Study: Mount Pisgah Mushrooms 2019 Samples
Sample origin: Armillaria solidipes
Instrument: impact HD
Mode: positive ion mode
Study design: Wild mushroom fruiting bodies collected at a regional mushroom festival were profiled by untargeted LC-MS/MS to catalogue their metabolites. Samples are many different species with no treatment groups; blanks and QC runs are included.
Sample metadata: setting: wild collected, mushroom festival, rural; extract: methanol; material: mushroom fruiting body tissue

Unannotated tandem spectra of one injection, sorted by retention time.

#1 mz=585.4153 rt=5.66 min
95.020	4
95.057	6
111.053	7
131.060	4
135.092	3
140.045	3
145.077	4
147.094	3
149.070	10
157.064	4
163.089	15
177.108	4
191.087	6
209.099	36
210.102	6
275.187	8
293.199	100
294.201	21
294.233	3
389.297	11
411.315	3
549.394	5

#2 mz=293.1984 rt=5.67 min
81.038	10
91.023	6
93.039	11
95.019	100
95.056	6
105.041	7
107.020	16
109.037	12
117.043	9
119.058	7
121.037	6
121.074	8
131.059	17
133.039	7
135.091	8
145.077	12
149.072	44
163.090	30
177.106	5
191.086	10
209.099	17
293.196	5

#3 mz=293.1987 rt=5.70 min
79.023	7
81.038	14
91.024	13
93.040	15
95.019	100
95.055	8
96.022	7
105.039	6
107.021	19
107.057	11
109.035	8
117.040	5
119.059	7
121.073	10
123.053	5
131.059	17
135.093	6
145.077	12
149.073	40
163.089	20
191.085	9
209.098	6

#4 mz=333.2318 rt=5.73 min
69.037	11
79.024	11
81.037	9
83.054	8
93.039	35
95.057	12
105.041	15
107.056	29
119.058	15
121.074	29
123.090	8
131.059	12
133.076	13
147.093	17
149.109	100
150.110	12
157.078	9
163.126	22
177.069	12
185.110	15
199.129	11
219.197	9

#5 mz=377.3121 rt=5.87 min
135.093	4
142.051	5
143.058	4
149.108	16
155.064	5
157.078	100
158.082	9
159.094	57
160.095	5
163.127	4
171.094	8
173.109	6
183.096	4
195.099	4
197.115	4
199.128	4
209.113	4
211.126	7
237.146	4
251.165	6
253.179	7
377.312	75

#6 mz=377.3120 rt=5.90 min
95.054	6
107.057	7
121.075	5
123.090	4
149.108	10
156.069	4
157.078	100
158.081	12
159.094	52
160.098	6
171.096	7
197.114	7
209.114	5
211.131	5
223.127	4
237.152	5
249.147	11
250.152	9
251.170	5
311.179	7
375.297	5
377.311	50

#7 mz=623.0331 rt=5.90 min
289.932	4
331.945	7
353.948	5
393.964	14
413.970	8
415.966	9
455.983	12
457.979	5
475.990	14
477.986	25
478.988	4
540.004	78
541.008	8
558.014	27
623.032	100

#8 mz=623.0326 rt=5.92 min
248.967	4
269.926	4
289.931	5
331.944	10
393.964	16
395.963	5
413.970	12
415.966	12
455.983	20
457.979	7
475.992	19
477.985	37
540.003	91
541.004	12
558.014	30
623.032	100

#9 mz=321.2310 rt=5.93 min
81.038	6
107.057	9
109.036	7
109.072	5
119.059	5
121.072	5
123.054	77
123.092	4
124.060	4
133.076	4
135.055	11
137.068	8
147.094	5
149.070	6
175.125	4
179.122	22
247.155	5
265.165	100
266.172	8
279.180	7
303.215	8
321.232	75

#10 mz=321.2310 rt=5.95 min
81.039	12
95.055	24
105.042	6
107.057	9
109.036	18
109.070	7
119.057	9
123.054	100
124.057	19
133.075	9
135.056	21
137.071	20
145.074	7
149.072	10
163.089	6
179.122	37
180.127	8
191.122	7
261.210	6
265.164	85
303.217	10
321.231	66

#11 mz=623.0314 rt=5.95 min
289.930	6
329.946	4
331.946	7
351.947	6
393.962	15
413.971	9
415.967	9
416.965	4
455.980	14
457.979	5
475.988	15
477.987	29
540.003	85
541.005	9
558.014	29
623.031	100

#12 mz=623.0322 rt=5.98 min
274.918	4
289.930	5
331.943	7
351.952	5
393.964	16
413.969	13
415.966	10
455.984	14
457.980	5
475.989	17
477.985	28
540.003	88
541.005	9
558.014	24
623.032	100

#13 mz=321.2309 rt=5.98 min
95.056	5
107.058	3
109.036	9
110.948	3
119.057	3
123.054	25
135.056	5
149.072	5
149.109	4
179.122	100
180.125	21
181.133	3
193.140	5
265.164	11
303.218	7
319.151	4
321.235	24

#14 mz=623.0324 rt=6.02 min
325.199	33
331.943	9
341.195	21
343.212	6
351.952	4
393.964	15
395.956	4
413.969	12
415.965	11
455.982	13
457.978	6
475.991	18
477.986	32
478.985	5
540.004	80
541.006	13
558.016	27
623.031	100

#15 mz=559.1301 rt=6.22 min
176.045	3
184.957	3
223.047	7
224.046	3
225.041	5
227.015	3
281.037	4
283.038	6
284.996	3
286.996	4
299.051	4
300.047	3
301.049	9
301.200	34
302.201	8
355.069	5
356.061	9
357.060	16
358.063	3
557.373	3
557.428	3
559.130	100

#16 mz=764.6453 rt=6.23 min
163.985	4
184.051	6
236.132	8
263.227	4
480.361	4
481.367	3
484.395	6
491.366	3
498.375	15
499.376	4
500.390	4
502.407	27
503.405	8
504.418	3
575.502	4
576.505	29
577.509	9
578.523	3
761.609	4
762.492	3
762.607	4
764.643	100

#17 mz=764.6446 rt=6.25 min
163.983	3
184.055	2
236.132	6
237.137	2
263.226	2
480.371	4
484.400	4
485.397	2
498.377	9
499.378	3
500.390	4
501.397	2
502.406	23
503.413	10
575.500	5
576.505	33
577.512	11
578.511	3
621.480	2
687.577	2
761.610	3
764.644	100

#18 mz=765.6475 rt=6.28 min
95.054	3
144.080	5
163.985	9
184.054	13
236.133	21
263.223	3
337.263	4
480.363	8
481.358	3
484.393	13
498.375	24
499.383	8
500.387	10
502.409	65
503.411	19
575.504	5
576.502	7
577.516	21
762.505	5
762.628	5
763.519	4
765.647	100

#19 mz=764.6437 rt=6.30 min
120.940	2
163.984	3
184.053	7
236.135	10
263.220	2
437.186	3
480.362	3
484.396	4
498.375	12
499.375	3
500.399	3
502.407	30
503.413	9
575.501	5
576.506	23
577.511	9
578.518	3
603.534	2
621.493	3
761.604	4
762.621	4
764.643	100

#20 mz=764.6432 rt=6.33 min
163.987	4
184.052	6
236.132	11
239.223	2
338.268	2
437.189	2
480.363	4
484.395	4
491.374	3
498.375	12
499.380	5
500.388	8
502.408	29
503.409	13
575.502	6
576.507	30
577.513	10
578.518	3
761.611	4
762.503	3
762.629	4
764.643	100

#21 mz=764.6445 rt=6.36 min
120.938	3
163.986	3
184.053	6
236.134	13
264.222	3
480.366	5
481.369	2
484.399	4
498.375	14
499.375	5
500.388	9
502.407	28
503.411	13
575.497	4
576.505	33
577.509	12
578.516	3
621.479	3
761.616	4
762.460	2
762.624	5
764.643	100

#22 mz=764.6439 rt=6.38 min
95.053	2
120.941	2
163.985	6
184.051	7
236.133	13
239.220	2
240.226	2
406.329	2
480.364	4
484.397	3
498.379	9
499.384	6
500.391	4
502.407	32
503.409	9
575.505	5
576.506	27
577.511	13
578.514	2
603.536	2
762.617	2
764.644	100

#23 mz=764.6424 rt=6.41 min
120.941	2
163.987	4
184.053	4
236.134	11
239.223	3
337.261	2
480.367	3
482.375	2
484.394	5
498.373	9
499.382	5
500.390	5
502.408	32
503.410	10
575.499	5
576.508	21
577.512	11
578.509	2
621.483	3
762.508	2
762.620	2
764.642	100

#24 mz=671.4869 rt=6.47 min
81.037	4
121.075	3
175.130	2
185.077	2
239.220	2
309.146	2
311.127	3
313.254	2
319.207	3
335.251	2
375.243	4
376.253	2
501.352	3
575.502	22
576.509	7
577.526	2
671.486	100

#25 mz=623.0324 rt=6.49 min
287.934	4
289.930	8
290.913	4
331.943	10
351.950	6
353.946	5
373.953	6
393.961	19
395.956	4
413.970	16
415.967	10
455.982	17
457.979	6
475.990	21
477.984	31
540.003	91
541.006	10
558.015	29
559.020	5
623.031	100

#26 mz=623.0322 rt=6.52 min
289.932	5
331.945	10
333.941	5
351.949	8
353.948	6
391.966	4
393.963	17
413.969	12
415.966	11
455.982	21
475.990	17
477.986	37
540.004	84
541.008	9
558.012	28
623.032	100

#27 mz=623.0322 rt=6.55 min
269.923	4
289.932	5
290.914	4
329.947	5
331.947	10
351.950	8
353.944	4
393.962	15
413.972	10
415.964	14
455.985	18
457.980	7
475.987	17
477.985	31
478.985	5
540.003	84
541.009	9
558.014	21
623.031	100

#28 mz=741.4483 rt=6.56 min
95.055	6
142.924	7
163.984	11
184.053	11
236.132	8
308.285	19
337.262	6
461.201	40
462.201	8
474.375	6
475.374	5
575.496	7
597.480	6
599.500	56
600.506	17
601.515	29
602.514	11
603.531	29
604.538	10
738.629	32
739.637	17
741.448	100

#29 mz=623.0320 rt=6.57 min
269.922	6
289.928	7
290.913	5
292.911	4
329.947	4
331.941	11
333.937	4
351.950	7
353.942	4
393.965	18
395.955	4
413.971	11
415.965	11
455.984	16
457.978	6
475.988	21
477.984	33
540.004	84
541.006	7
558.014	27
623.032	100

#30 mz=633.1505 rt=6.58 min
107.059	1
165.113	1
207.081	1
223.047	1
277.199	2
301.057	2
305.241	1
310.223	1
355.056	2
357.056	3
403.352	1
494.336	1
603.281	1
630.359	2
631.464	2
633.151	100

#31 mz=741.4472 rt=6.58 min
95.056	5
124.911	6
163.987	9
184.053	11
308.281	11
337.264	5
457.233	5
461.199	32
462.199	10
474.375	7
475.373	6
597.474	4
599.500	40
600.507	17
601.518	32
602.526	11
603.534	21
604.545	9
738.508	9
738.626	23
739.637	12
741.446	100

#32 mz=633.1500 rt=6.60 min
133.993	2
139.089	2
151.089	3
157.061	2
184.052	2
193.068	3
205.065	2
209.056	2
277.204	4
355.058	2
357.057	3
631.418	3
633.150	100

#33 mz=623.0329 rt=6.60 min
290.915	3
331.945	8
351.951	5
353.944	4
393.965	14
413.971	7
415.968	7
455.987	11
457.981	4
475.988	13
477.985	26
478.986	4
540.005	71
541.005	9
558.013	22
623.031	100

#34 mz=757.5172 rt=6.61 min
95.055	12
109.074	6
121.075	4
123.090	8
149.108	4
175.128	5
184.053	34
239.221	8
245.216	4
263.224	13
313.261	5
337.263	9
350.258	5
575.504	100
576.510	28
577.517	4
599.505	74
600.507	28
601.514	11
602.521	4
659.614	3
671.521	3

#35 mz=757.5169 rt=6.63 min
81.037	5
95.054	6
97.071	4
109.074	4
137.108	7
163.985	4
184.054	40
239.220	8
263.221	12
313.260	6
337.262	14
350.258	6
573.494	5
575.501	100
576.506	30
577.515	6
599.505	71
600.504	28
601.510	14
615.535	7
656.494	4
673.529	4

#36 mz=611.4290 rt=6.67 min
123.013	6
176.042	4
181.062	3
184.957	6
249.093	3
295.210	3
317.198	34
318.206	8
355.062	4
609.333	5
611.429	100

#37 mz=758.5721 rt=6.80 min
109.073	2
184.053	100
185.056	8
263.223	5
337.263	4
350.263	2
575.501	24
576.508	8
577.517	3
599.504	20
600.504	8
601.519	3
758.576	8

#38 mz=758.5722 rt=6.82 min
184.053	100
185.055	7
263.224	4
337.265	2
575.503	16
576.504	5
577.519	2
599.503	15
600.507	6
601.515	3
758.572	7

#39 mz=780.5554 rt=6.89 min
86.066	4
95.055	2
146.958	30
184.053	100
185.058	3
207.980	18
465.230	2
575.503	10
576.506	8
597.488	21
598.488	12
599.500	7
721.479	23
722.485	10
723.492	2
778.640	2
780.555	29

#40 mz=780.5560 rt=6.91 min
86.064	3
146.958	35
184.053	100
185.054	3
207.980	15
465.223	2
575.502	16
576.509	6
597.484	28
598.490	14
599.495	10
600.507	2
721.481	21
722.485	10
778.647	2
780.555	31

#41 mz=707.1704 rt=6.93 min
223.043	2
223.077	1
277.203	1
281.085	1
284.995	1
299.046	1
300.049	2
341.008	1
349.148	1
355.062	3
357.058	5
361.023	1
431.080	2
467.362	1
495.265	2
551.328	1
589.544	1
607.398	1
613.479	3
664.445	1
705.503	2
707.172	100

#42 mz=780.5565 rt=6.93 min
86.064	3
146.958	29
184.053	100
185.055	4
207.980	17
465.235	3
575.501	12
576.509	8
597.484	26
598.488	14
599.508	5
721.482	24
722.485	10
723.489	3
778.655	4
780.556	32

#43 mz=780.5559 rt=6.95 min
86.066	2
120.939	3
124.974	3
146.957	39
184.053	100
185.056	5
207.981	19
263.224	2
465.233	2
575.505	17
576.508	8
577.516	2
597.484	27
598.487	11
599.496	4
721.481	25
722.488	9
723.495	2
780.552	35

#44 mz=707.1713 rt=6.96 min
121.075	8
161.988	6
162.028	7
251.076	8
277.204	10
293.191	6
329.147	8
365.094	6
437.185	12
461.206	6
495.257	23
551.336	12
606.545	6
607.388	13
613.487	12
614.496	6
663.454	6
704.639	5
705.442	9
707.173	100

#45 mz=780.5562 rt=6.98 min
86.065	3
124.975	3
146.958	35
184.053	100
185.058	4
207.979	11
575.501	10
576.510	4
597.484	28
598.490	12
599.505	6
661.485	2
721.483	17
722.482	8
778.658	3
780.554	28

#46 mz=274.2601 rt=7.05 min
88.044	16
106.058	10
123.054	6
149.067	5
218.098	4
230.126	6
256.248	21
274.260	100

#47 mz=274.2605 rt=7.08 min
88.045	19
106.056	7
230.229	5
254.233	6
256.248	21
274.260	100

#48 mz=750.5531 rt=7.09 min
496.326	1
750.551	100

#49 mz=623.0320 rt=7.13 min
125.964	5
269.926	5
274.918	4
290.915	5
329.948	5
331.944	9
351.949	6
353.945	4
393.963	18
413.971	11
415.969	13
455.982	14
457.972	5
475.987	19
477.985	25
540.003	86
541.006	12
558.016	27
621.426	4
623.032	100

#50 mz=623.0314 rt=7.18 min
269.921	6
331.943	10
351.953	8
393.965	20
395.954	4
413.969	8
415.968	6
455.980	14
457.984	4
475.991	18
477.985	26
540.003	76
541.008	14
558.013	29
623.031	100

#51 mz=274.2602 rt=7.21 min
88.044	8
105.041	5
106.056	5
179.064	6
218.089	6
233.115	5
256.249	12
257.255	5
274.260	100

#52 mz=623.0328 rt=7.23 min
289.934	6
291.927	5
331.940	10
333.936	5
351.953	8
393.964	16
395.962	4
413.972	9
415.965	9
416.957	4
455.982	16
457.978	8
475.989	14
477.987	27
540.002	84
541.012	9
558.017	31
559.016	4
621.419	6
623.031	100

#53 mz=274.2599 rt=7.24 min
88.044	10
102.068	6
105.038	5
106.058	11
117.044	5
119.058	5
191.070	5
205.082	6
230.233	5
256.250	25
257.252	6
274.260	100

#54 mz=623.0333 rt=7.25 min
287.932	6
289.930	6
290.916	5
291.925	5
331.942	9
351.949	9
353.946	6
354.928	4
373.957	4
393.962	19
413.970	8
415.971	7
455.986	19
457.982	7
475.991	22
476.999	4
477.984	37
495.997	4
540.005	89
541.008	13
558.018	26
623.032	100

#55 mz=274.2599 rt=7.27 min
88.046	4
102.062	5
106.059	12
117.043	5
133.076	5
230.230	4
256.250	23
274.259	100

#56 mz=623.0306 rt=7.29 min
289.931	6
329.947	4
331.941	8
333.939	4
351.960	4
353.953	4
391.968	5
393.963	18
413.970	8
415.966	11
455.983	14
475.987	14
477.985	22
540.005	86
541.011	13
558.020	24
621.424	5
623.032	100

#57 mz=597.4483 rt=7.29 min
118.061	6
137.069	6
148.905	8
162.024	5
176.045	7
177.068	9
263.221	6
265.100	6
265.127	6
282.270	5
311.293	6
313.148	8
365.093	12
594.282	6
595.264	6
595.344	7
597.449	100

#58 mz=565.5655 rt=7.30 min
95.058	2
209.060	2
211.075	3
281.281	16
282.266	100
283.269	17
284.275	3
299.293	22
300.297	6
309.315	19
310.300	87
311.302	19
312.304	3
327.325	20
328.328	6
365.106	2
563.323	3
563.379	4
565.562	7

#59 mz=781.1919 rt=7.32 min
146.957	10
184.053	100
185.056	4
207.980	3
575.502	6
576.503	2
597.483	6
598.488	2
599.503	3
721.480	9
722.486	3
781.190	13

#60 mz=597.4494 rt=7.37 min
105.041	2
119.058	1
135.093	1
184.867	2
197.057	1
211.075	1
237.094	1
261.129	1
299.294	2
310.301	2
311.137	2
311.302	3
317.198	17
318.201	8
337.152	2
381.174	1
597.448	100

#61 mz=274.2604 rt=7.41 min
105.039	6
106.052	7
107.058	6
191.059	7
207.105	6
256.249	17
274.259	100

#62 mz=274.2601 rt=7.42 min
88.044	9
91.023	6
106.057	8
203.065	5
205.081	5
228.212	5
254.231	7
256.249	28
257.254	6
274.259	100

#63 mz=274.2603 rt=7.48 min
88.045	13
102.061	5
106.059	8
133.992	5
214.076	5
233.114	8
256.248	30
274.259	100
